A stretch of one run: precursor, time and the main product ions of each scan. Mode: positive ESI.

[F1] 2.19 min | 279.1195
mz: [203.0808,207.0589,233.0308,241.9958,243.1111,243.1403,261.1186,262.1319,277.1113,279.1188]
i: [1,1,2,1,3,2,2,1,1,100]

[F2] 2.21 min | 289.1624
mz: [174.0123,185.0750,205.0872,207.0622,207.1447,243.0697,252.0470,253.0604,286.2947,289.1617]
i: [5,5,14,5,5,6,4,5,6,100]

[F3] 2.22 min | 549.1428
mz: [207.1129,225.1389,271.0297,279.1186,280.1239,281.1334,283.1146,283.1548,291.1215,293.1382]
i: [7,7,14,100,17,15,12,11,8,10]

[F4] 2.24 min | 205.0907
mz: [91.0206,139.0505,145.0197,152.0564,161.0657,163.0297,173.0112,183.0788,189.0512,205.0904]
i: [5,4,6,4,16,5,3,10,5,100]

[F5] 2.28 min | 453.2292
mz: [151.0373,167.0693,213.0974,409.1756,431.7639,435.1576,435.2190,436.2209,451.2091,453.2298]
i: [2,2,2,8,2,2,26,7,5,100]

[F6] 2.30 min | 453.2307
mz: [167.0694,183.1017,241.1222,267.0437,269.0698,271.1022,409.1779,435.2188,451.2180,453.2314]
i: [3,2,3,3,3,2,2,28,11,100]

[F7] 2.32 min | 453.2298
mz: [181.0642,262.1083,267.1353,301.0698,303.1859,307.1083,435.2198,436.2299,451.2126,453.2308]
i: [4,3,3,3,4,4,28,6,38,100]

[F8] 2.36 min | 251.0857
mz: [84.0146,91.0508,120.0801,121.0232,126.0495,133.0946,139.9889,170.9946,193.0590,227.0844]
i: [49,85,49,49,81,53,53,49,100,70]

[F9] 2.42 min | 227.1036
mz: [123.1175,133.1101,169.0847,180.0735,183.0757,189.0379,205.0900,207.0508,209.1494,227.1039]
i: [2,3,3,3,4,3,23,3,11,100]

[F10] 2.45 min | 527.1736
mz: [156.0098,211.0942,239.0934,285.0183,297.1642,309.1389,309.1715,317.0822,525.2441,527.1757]
i: [13,6,7,24,6,7,9,11,11,100]

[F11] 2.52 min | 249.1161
mz: [89.0577,145.0175,146.0684,183.0786,188.0852,205.0929,207.0480,227.1056,234.0762,249.1142]
i: [6,13,6,14,9,8,12,24,11,100]

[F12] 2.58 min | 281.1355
mz: [89.0576,117.0659,123.0396,128.9659,139.0343,141.0857,157.1034,172.0891,251.1261,281.1346]
i: [9,11,12,9,18,13,11,11,18,100]

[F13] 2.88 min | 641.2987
mz: [103.0382,212.0763,299.1263,301.1095,523.6529,526.2924,583.2891,584.2875,639.2965,641.2976]
i: [3,2,3,3,2,3,13,6,4,100]

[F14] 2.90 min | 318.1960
mz: [80.0546,89.0594,102.0671,124.0803,133.0852,147.0396,155.0999,167.0347,177.1100,240.0799]
i: [16,100,25,20,75,11,29,57,29,10]

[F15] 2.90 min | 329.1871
mz: [89.0595,133.0853,177.1124,188.0987,211.0695,237.0928,241.0840,293.1186,311.0907,311.1238]
i: [100,67,35,49,26,34,29,34,28,41]

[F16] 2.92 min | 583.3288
mz: [245.0699,305.1360,307.1546,308.1556,393.1875,401.1656,581.2147,581.2776,581.3386,583.3287]
i: [6,5,6,5,13,4,4,20,4,100]

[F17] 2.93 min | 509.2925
mz: [167.0653,181.0493,211.0950,265.1404,319.0744,323.1425,341.1302,415.1621,507.2382,509.2949]
i: [4,3,4,10,3,6,3,8,7,100]

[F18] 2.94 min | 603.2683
mz: [205.0855,209.0462,227.0577,235.0944,245.0683,263.0797,415.1636,416.1677,417.1638,419.1567]
i: [4,9,22,3,34,15,100,20,3,4]

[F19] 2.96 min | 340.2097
mz: [80.0546,89.0586,90.0594,102.0680,111.0698,124.0803,133.0847,155.0981,177.1089,199.1217]
i: [15,98,8,35,10,11,100,29,49,9]

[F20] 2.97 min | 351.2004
mz: [89.0582,133.0831,134.0908,144.0774,166.0908,177.1136,188.1013,232.1305,310.0859,349.1548]
i: [100,62,24,85,60,22,27,20,27,20]

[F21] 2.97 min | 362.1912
mz: [89.0601,127.1309,146.1111,161.0570,177.1083,188.1029,273.1919,343.1152,360.1850,362.1907]
i: [3,2,2,4,3,3,4,2,5,100]

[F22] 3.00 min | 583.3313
mz: [167.0733,192.0766,293.1333,321.1643,395.1955,395.2292,396.2078,558.0314,581.2791,583.3288]
i: [3,3,2,2,2,2,2,2,10,100]

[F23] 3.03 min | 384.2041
mz: [89.0584,146.0234,166.0934,183.0997,188.1040,221.1384,381.6978,382.1903,382.6957,384.2037]
i: [6,2,2,2,4,3,4,2,2,100]

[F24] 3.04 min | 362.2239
mz: [80.0550,89.0581,124.0788,131.0694,133.0857,155.0994,168.1085,177.1114,199.1247,221.1337]
i: [17,58,19,15,100,13,13,22,13,16]

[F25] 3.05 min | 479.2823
mz: [107.0484,133.0657,147.0786,151.0747,187.1118,281.1539,295.1086,299.1660,477.2324,479.2827]
i: [34,14,5,4,6,12,5,9,9,100]

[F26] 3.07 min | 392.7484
mz: [89.0587,133.0847,144.0752,166.0892,177.1136,188.1057,199.1301,221.1360,232.1280,262.1556]
i: [96,100,34,72,48,37,15,23,20,29]

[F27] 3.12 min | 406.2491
mz: [80.0545,89.0598,102.0684,124.0804,133.0853,146.0927,155.0980,177.1121,199.1253,221.1374]
i: [16,75,16,33,100,14,42,65,16,15]

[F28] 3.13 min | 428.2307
mz: [89.0583,133.0840,144.0764,177.1119,232.1308,417.2421,425.2220,425.7239,426.2242,428.2310]
i: [9,5,3,3,2,3,3,9,4,100]

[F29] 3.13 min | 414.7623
mz: [89.0596,102.0676,133.0837,144.0779,166.0891,167.0691,177.1108,188.1037,210.1143,406.2524]
i: [100,50,92,79,87,27,68,35,43,28]

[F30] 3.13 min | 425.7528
mz: [89.0591,133.0895,144.0780,166.0887,177.1107,188.1011,210.1196,232.1304,417.2373,423.1992]
i: [100,40,50,58,49,25,40,29,45,32]

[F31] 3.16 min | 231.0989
mz: [109.0249,117.0534,158.0657,159.0624,169.0709,182.0564,191.0014,207.0598,229.0754,231.0978]
i: [17,8,8,9,6,11,8,7,7,100]

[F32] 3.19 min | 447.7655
mz: [89.0584,133.0856,144.0785,166.0905,177.1118,188.1030,210.1150,232.1299,251.1517,439.2542]
i: [100,64,53,36,36,93,73,46,37,99]

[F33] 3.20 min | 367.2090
mz: [251.0999,251.1253,252.1270,265.1444,291.1577,293.1314,309.1657,349.1931,365.1872,367.2111]
i: [5,25,8,5,8,7,6,5,22,100]

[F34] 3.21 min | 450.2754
mz: [80.0539,89.0599,102.0673,124.0794,133.0849,146.0936,155.0976,177.1113,199.1230,221.1368]
i: [21,68,18,15,100,17,41,58,21,18]

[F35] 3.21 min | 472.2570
mz: [89.0586,144.0760,166.0912,177.1091,188.1019,254.1396,461.2623,469.2467,469.7518,472.2562]
i: [5,5,3,6,4,3,6,11,9,100]

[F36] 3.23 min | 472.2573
mz: [144.0786,188.1058,210.1167,249.1445,254.1419,461.2686,469.2472,469.7538,470.2526,472.2560]
i: [4,5,8,6,5,9,9,10,5,100]

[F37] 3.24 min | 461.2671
mz: [89.0596,124.0811,133.0845,144.0756,166.0883,177.1111,188.1035,210.1151,221.1392,232.1313]
i: [100,13,66,46,75,38,36,25,24,13]

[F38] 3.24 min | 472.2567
mz: [89.0610,166.0882,188.0987,254.1396,461.2655,461.7644,469.2574,469.7536,470.2474,472.2550]
i: [13,4,7,11,7,4,10,15,6,100]

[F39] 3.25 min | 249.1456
mz: [119.0474,173.1272,175.0675,212.0879,225.1077,231.1047,232.1467,241.1334,245.0919,249.1453]
i: [7,9,8,9,10,8,8,8,7,100]

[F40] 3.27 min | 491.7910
mz: [89.0588,133.0848,166.0873,177.1112,188.1034,210.1126,232.1234,480.7982,483.2816,483.7818]
i: [73,90,30,68,43,50,40,31,100,33]

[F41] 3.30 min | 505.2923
mz: [89.0584,133.0845,144.0780,166.0885,177.1109,188.1037,210.1164,221.1348,232.1312,276.1524]
i: [100,61,42,62,62,54,47,21,33,19]

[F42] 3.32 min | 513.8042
mz: [89.0582,133.0849,177.1107,188.1027,210.1147,232.1300,249.1413,254.1456,505.2933,505.7925]
i: [82,81,28,36,72,73,32,34,100,63]

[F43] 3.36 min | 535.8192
mz: [89.0571,133.0867,144.0746,177.1134,188.1040,232.1328,527.2992,527.8099,533.2450,535.8145]
i: [83,54,38,35,54,52,87,81,43,100]

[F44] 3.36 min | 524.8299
mz: [89.0596,133.0848,144.0741,166.0893,177.1106,188.1037,210.1155,221.1371,254.1410,523.2797]
i: [100,67,21,45,52,42,48,26,20,39]

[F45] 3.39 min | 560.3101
mz: [89.0584,133.0842,188.1018,210.1172,549.3219,549.8270,557.3008,557.8061,558.2961,560.3095]
i: [3,6,3,3,4,5,9,8,3,100]

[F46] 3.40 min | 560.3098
mz: [89.0593,133.0824,177.1122,549.3293,549.8115,557.3019,557.8068,558.3060,558.3399,560.3102]
i: [6,7,10,9,4,10,4,5,6,100]

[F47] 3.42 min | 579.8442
mz: [89.0587,133.0840,177.1113,188.1007,232.1269,276.1540,571.3268,571.8362,572.3394,579.8405]
i: [60,95,59,38,20,32,100,43,23,85]

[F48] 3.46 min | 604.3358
mz: [89.0590,133.0874,144.0767,232.1309,593.3401,593.8464,601.3306,601.8588,602.3571,604.3369]
i: [5,6,4,3,4,9,5,7,8,100]

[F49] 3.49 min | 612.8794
mz: [89.0595,133.0851,144.0790,166.0842,177.1111,188.1006,210.1163,232.1282,254.1453,611.3285]
i: [75,100,33,29,34,26,32,22,29,57]

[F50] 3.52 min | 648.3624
mz: [89.0596,133.0872,254.1436,298.1679,337.1493,637.3751,645.3533,645.8818,646.3851,648.3627]
i: [4,4,4,3,3,7,8,14,13,100]

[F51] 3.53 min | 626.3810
mz: [89.0588,133.0853,177.1103,199.1233,221.1387,243.1520,265.1664,541.0055,623.0311,624.0367]
i: [19,33,31,17,14,12,9,8,100,30]

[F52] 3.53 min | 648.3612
mz: [89.0579,144.0760,221.1396,337.1407,637.3649,637.8647,645.3519,645.8774,646.3840,648.3618]
i: [8,4,4,4,5,5,5,11,14,100]

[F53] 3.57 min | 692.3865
mz: [133.0841,166.0904,177.1136,221.1372,681.4034,681.8996,689.3815,689.9102,690.4078,692.3892]
i: [7,2,3,2,5,5,7,18,12,100]

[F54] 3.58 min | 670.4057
mz: [89.0590,124.0800,133.0853,177.1115,199.1264,221.1379,265.1605,667.3495,667.8882,668.3981]
i: [82,33,100,74,52,52,42,67,26,29]

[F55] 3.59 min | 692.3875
mz: [89.0572,133.0841,144.0762,177.1128,681.3873,681.8998,689.3809,689.9042,690.4103,692.3882]
i: [4,6,3,6,5,5,4,25,19,100]

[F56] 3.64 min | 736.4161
mz: [177.1132,232.1294,393.2241,395.2061,725.4227,725.9259,733.4048,733.9379,734.4373,736.4147]
i: [5,3,4,3,6,3,7,31,14,100]

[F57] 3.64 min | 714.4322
mz: [80.0550,89.0591,133.0849,155.0981,177.1118,221.1351,265.1674,711.3726,711.9268,712.4182]
i: [22,76,100,20,69,19,37,36,22,19]

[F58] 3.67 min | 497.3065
mz: [89.0601,102.0668,124.0803,133.0851,146.0948,155.0968,166.0903,177.1119,188.1033,210.1142]
i: [60,34,28,100,19,21,30,45,46,35]

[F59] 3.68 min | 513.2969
mz: [89.0590,133.0852,144.0769,155.0983,166.0892,177.1115,188.1026,221.1406,511.2762,511.6097]
i: [68,100,51,38,30,53,33,31,50,36]

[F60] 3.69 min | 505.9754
mz: [80.0537,89.0596,102.0675,124.0805,133.0853,146.0948,155.0997,177.1114,199.1245,221.1378]
i: [22,60,28,40,100,21,46,51,29,23]

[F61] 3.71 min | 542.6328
mz: [89.0606,133.0855,166.0884,177.1112,265.1405,309.1686,321.1174,540.6262,540.9617,542.6327]
i: [10,13,9,12,7,7,6,67,37,100]

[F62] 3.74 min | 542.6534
mz: [89.0604,102.0703,133.0878,144.0755,166.0905,177.1126,188.1004,199.1263,221.1391,540.6295]
i: [82,40,100,49,39,95,53,43,38,48]

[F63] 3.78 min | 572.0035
mz: [89.0572,124.0780,133.0852,146.0944,166.0910,177.1118,188.1022,210.1143,569.3201,570.3093]
i: [82,51,100,36,39,69,43,58,33,30]

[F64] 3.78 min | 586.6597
mz: [87.0454,89.0611,124.0844,133.0838,166.0889,188.1018,210.1173,584.6517,584.9841,586.6599]
i: [13,28,11,56,29,14,28,40,35,100]

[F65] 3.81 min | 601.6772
mz: [89.0583,124.0807,133.0851,144.0752,166.0922,177.1102,199.1225,221.1356,599.3296,601.6685]
i: [77,39,100,59,38,81,47,40,46,80]

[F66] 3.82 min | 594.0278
mz: [80.0546,89.0590,124.0795,133.0852,146.0934,155.0978,168.1070,177.1108,199.1245,221.1387]
i: [23,74,22,100,26,31,31,100,41,35]

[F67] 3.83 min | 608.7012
mz: [80.0527,89.0584,102.0678,111.0724,133.0851,155.0968,177.1110,199.1265,221.1379,243.1505]
i: [41,69,29,31,100,33,70,45,67,31]

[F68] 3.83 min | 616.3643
mz: [89.0590,133.0872,177.1116,245.9377,247.9305,331.9570,413.9797,455.9865,475.9926,540.0095]
i: [82,89,80,83,75,100,69,77,73,93]

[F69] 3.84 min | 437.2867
mz: [133.0839,143.0908,223.1334,417.2613,419.2653,420.2531,422.0984,435.2325,435.2718,437.2859]
i: [3,4,3,4,3,3,3,14,24,100]

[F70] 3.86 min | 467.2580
mz: [89.0613,102.0675,133.0836,155.0990,177.1108,251.1236,465.1497,465.2455,465.2759,467.2582]
i: [14,20,13,12,14,41,34,25,21,100]

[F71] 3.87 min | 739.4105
mz: [133.0905,155.0978,177.1268,232.1227,233.0667,253.0842,377.1879,586.1700,737.3674,739.4066]
i: [21,13,11,11,12,11,11,12,17,100]

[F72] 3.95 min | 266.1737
mz: [127.0649,135.0987,146.0604,169.0899,177.1301,184.0798,206.0585,243.0260,249.1140,263.0857]
i: [71,67,81,93,71,100,79,69,76,69]

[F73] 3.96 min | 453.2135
mz: [225.1025,251.1199,309.1630,335.1834,377.1924,393.2550,433.2550,450.2591,451.2674,453.2085]
i: [4,7,7,6,5,5,5,5,62,100]

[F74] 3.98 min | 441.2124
mz: [121.0392,139.0721,210.1201,229.0590,359.1829,387.2589,439.1181,439.2220,439.2642,441.2077]
i: [6,6,5,6,5,5,6,9,6,100]

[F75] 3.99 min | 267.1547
mz: [118.0279,127.0787,131.0020,141.0498,153.0808,194.9768,222.1003,246.1236,249.1737,256.1273]
i: [62,67,82,85,49,55,100,62,51,60]

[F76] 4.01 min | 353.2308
mz: [169.0890,205.1223,221.1208,275.1774,277.0535,302.1825,317.1775,351.1396,351.2158,353.2259]
i: [4,3,4,3,7,3,5,5,21,100]

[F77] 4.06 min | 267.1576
mz: [147.0753,153.0179,155.1064,159.0842,177.1277,183.0775,220.1010,221.0933,248.1805,267.1567]
i: [8,11,9,9,7,10,9,9,10,100]

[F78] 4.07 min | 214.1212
mz: [81.0679,119.0855,121.0953,148.0369,157.0255,201.0905,202.1143,205.0918,205.2588,214.1198]
i: [5,5,5,5,5,8,4,5,5,100]

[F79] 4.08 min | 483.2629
mz: [123.0409,125.0603,143.1085,177.0987,181.9618,214.1419,227.1243,480.2587,481.2391,481.2765]
i: [62,24,33,25,21,22,21,35,100,84]

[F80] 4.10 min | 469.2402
mz: [123.0396,143.1030,151.0390,155.0727,263.1031,281.1021,290.1436,467.1932,467.2586,469.2411]
i: [8,12,11,7,9,8,8,9,35,100]

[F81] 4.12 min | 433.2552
mz: [125.0989,171.0985,227.1314,245.1392,332.1828,356.1734,415.2500,431.2029,431.2422,433.2593]
i: [10,12,18,26,9,9,13,10,21,100]

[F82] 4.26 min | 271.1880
mz: [95.0863,99.0816,155.1067,195.1032,205.0839,211.0664,211.1125,233.0194,247.0574,271.1869]
i: [6,6,11,7,8,6,6,8,8,100]

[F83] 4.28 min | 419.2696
mz: [121.0628,201.0426,233.1123,279.1743,306.1478,373.1956,401.2549,402.2603,417.1824,417.2235]
i: [18,19,19,17,17,19,29,35,23,100]

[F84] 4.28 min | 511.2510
mz: [99.0456,133.0846,149.0960,164.0855,165.0865,241.0716,455.3248,509.2574,509.3015,511.2528]
i: [11,12,12,16,12,11,13,16,15,100]

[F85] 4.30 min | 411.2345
mz: [98.0630,123.0395,209.1539,253.1369,297.2134,364.0704,379.1652,409.1986,409.2426,411.2356]
i: [6,7,8,7,8,8,6,8,12,100]

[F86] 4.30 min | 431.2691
mz: [107.0530,129.0621,135.1260,174.0926,199.1520,271.0933,275.0977,395.2838,415.2439,429.2264]
i: [51,51,46,48,68,52,52,91,64,100]

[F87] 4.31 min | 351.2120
mz: [99.0426,145.1018,184.1326,237.0885,299.1333,338.9887,349.1594,349.1980,349.2386,351.2115]
i: [7,6,6,6,7,6,11,33,8,100]

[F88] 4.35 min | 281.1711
mz: [81.0695,95.0523,176.1182,201.0455,203.1086,222.1602,251.1406,263.2055,279.0868,281.1726]
i: [9,9,13,13,12,11,10,11,13,100]

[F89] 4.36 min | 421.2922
mz: [127.1109,137.0898,143.1089,314.1719,401.2671,403.2764,419.1683,419.2408,419.2780,421.2927]
i: [14,9,10,8,12,13,8,55,100,89]

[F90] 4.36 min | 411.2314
mz: [109.1033,151.0752,157.1199,177.1417,269.0892,273.1793,308.1224,409.2170,409.2531,411.2349]
i: [6,9,10,12,7,7,7,7,16,100]

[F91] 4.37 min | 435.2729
mz: [159.1174,223.0893,249.1491,347.1844,361.2051,377.2315,399.2430,417.2644,433.2575,435.2732]
i: [2,2,2,2,2,3,3,2,29,100]

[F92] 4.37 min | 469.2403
mz: [133.0787,153.0999,155.1065,164.0640,263.0821,267.1594,349.1568,466.2590,467.2284,469.2409]
i: [11,12,14,10,12,11,10,19,22,100]

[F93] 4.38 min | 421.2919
mz: [97.0655,111.0639,177.0870,195.0950,322.2082,403.2874,419.1997,419.2370,419.2774,421.2906]
i: [6,4,5,4,4,4,8,26,31,100]

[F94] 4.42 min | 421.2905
mz: [129.0913,142.8586,149.0858,165.0850,233.1108,361.2375,403.3025,419.2415,419.2772,421.2918]
i: [8,10,9,10,16,10,8,57,33,100]

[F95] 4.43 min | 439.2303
mz: [153.0905,183.1367,207.1380,209.1167,373.9687,402.1998,420.2730,437.2244,437.2582,439.2296]
i: [4,4,5,4,4,4,4,13,9,100]

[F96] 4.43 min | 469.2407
mz: [103.9451,183.0778,203.1535,247.1203,276.2049,392.2277,453.2658,467.2280,467.3127,469.2441]
i: [10,9,8,9,9,13,10,12,12,100]

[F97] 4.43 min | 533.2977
mz: [139.0736,212.1202,213.1137,309.1710,333.1996,341.2181,347.1646,419.2381,531.2934,533.3041]
i: [25,32,34,26,33,24,28,49,85,100]

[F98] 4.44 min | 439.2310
mz: [165.0925,195.0987,205.1134,283.1626,420.2919,436.2742,437.2187,437.2513,437.2890,439.2286]
i: [3,2,2,2,3,4,3,11,4,100]

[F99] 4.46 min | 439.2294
mz: [153.0903,211.0932,267.1213,321.1194,321.1691,419.3081,436.2729,437.2574,437.2799,439.2320]
i: [3,5,4,5,3,3,7,12,14,100]

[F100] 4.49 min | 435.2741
mz: [99.0435,125.0949,189.1190,245.1350,293.2053,335.1798,419.2681,433.1757,433.2532,435.2698]
i: [5,5,6,5,4,4,4,4,21,100]

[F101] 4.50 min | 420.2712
mz: [95.0865,167.1085,175.1189,228.1255,233.1137,361.2312,400.2425,417.2590,418.2291,418.2618]
i: [61,58,55,61,61,58,75,100,88,76]

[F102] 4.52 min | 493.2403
mz: [151.0734,174.9388,203.1109,249.1094,305.1434,490.2721,490.3298,491.2116,491.2593,493.2462]
i: [7,7,7,7,15,8,11,13,24,100]

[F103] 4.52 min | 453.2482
mz: [153.0421,164.0817,170.0225,253.1183,257.0648,265.1412,439.2397,451.2240,451.2647,453.2431]
i: [9,9,9,9,16,10,11,20,33,100]

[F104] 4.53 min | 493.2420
mz: [143.1092,175.1467,181.0848,233.0473,249.1122,251.1304,459.3036,490.7731,491.2933,493.2372]
i: [11,7,12,8,8,7,8,8,10,100]

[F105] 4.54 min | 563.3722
mz: [135.0420,143.1057,251.1227,273.1827,323.2044,445.2542,447.2748,560.2874,561.3384,563.3744]
i: [7,6,6,6,6,7,8,6,34,100]

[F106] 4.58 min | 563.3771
mz: [83.0814,179.0978,339.1958,371.1564,421.2643,439.1541,447.2729,561.3008,561.3356,563.3706]
i: [6,6,6,7,6,7,12,23,21,100]

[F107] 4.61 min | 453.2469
mz: [93.0701,195.1019,203.0918,219.2091,350.1394,363.0610,450.3818,451.1930,451.2534,453.2497]
i: [12,12,14,12,12,16,27,13,60,100]

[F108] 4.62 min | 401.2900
mz: [135.1160,161.0599,208.0792,257.1133,302.2136,306.1570,307.1650,315.1164,399.2694,401.2851]
i: [9,6,5,6,6,5,5,5,6,100]

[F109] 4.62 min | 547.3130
mz: [171.1006,213.1106,231.1229,359.2104,373.2172,511.2827,529.2961,529.3411,545.2690,545.3379]
i: [38,76,62,40,58,40,38,38,61,100]

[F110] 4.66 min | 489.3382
mz: [113.0961,179.1420,202.1258,233.1142,271.1806,293.1338,402.1902,437.3098,487.2941,489.3377]
i: [5,6,6,5,6,5,5,7,11,100]

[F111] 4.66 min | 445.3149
mz: [189.1108,227.1257,311.1088,317.2123,331.1908,401.2337,425.2748,443.2616,443.3001,445.3104]
i: [7,16,6,7,6,6,8,13,9,100]

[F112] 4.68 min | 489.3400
mz: [167.0804,191.1050,227.0766,331.6838,332.0289,333.6876,417.2675,419.1854,487.2927,489.3380]
i: [6,11,7,6,6,7,6,10,31,100]

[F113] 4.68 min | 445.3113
mz: [119.0906,125.0978,133.0665,151.0803,257.0909,322.0951,353.2280,443.2659,443.3030,445.3132]
i: [5,5,5,4,4,4,4,21,10,100]

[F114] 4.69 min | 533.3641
mz: [184.0737,217.1362,227.1279,253.1147,373.2255,515.3195,531.2589,531.2989,531.3272,533.3660]
i: [13,7,8,7,16,19,7,28,21,100]

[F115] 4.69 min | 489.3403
mz: [149.0996,211.1676,219.0213,317.1771,442.1656,455.2958,471.3102,487.2865,487.3389,489.3387]
i: [6,6,5,5,5,7,5,31,6,100]

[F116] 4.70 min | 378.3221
mz: [99.0545,133.0801,161.0927,179.0271,197.1126,242.2429,252.9185,369.0121,369.1879,378.3208]
i: [8,8,9,9,11,12,9,9,10,100]

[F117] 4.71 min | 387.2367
mz: [93.0749,95.0835,167.1099,309.1157,339.7268,353.1317,385.2231,385.2595,385.3031,387.2351]
i: [7,7,9,6,6,6,9,8,9,100]

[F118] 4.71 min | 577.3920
mz: [171.1018,227.1269,387.2125,433.1680,461.2474,539.2775,557.2888,575.3077,575.3390,577.3908]
i: [9,16,7,7,8,13,9,35,29,100]
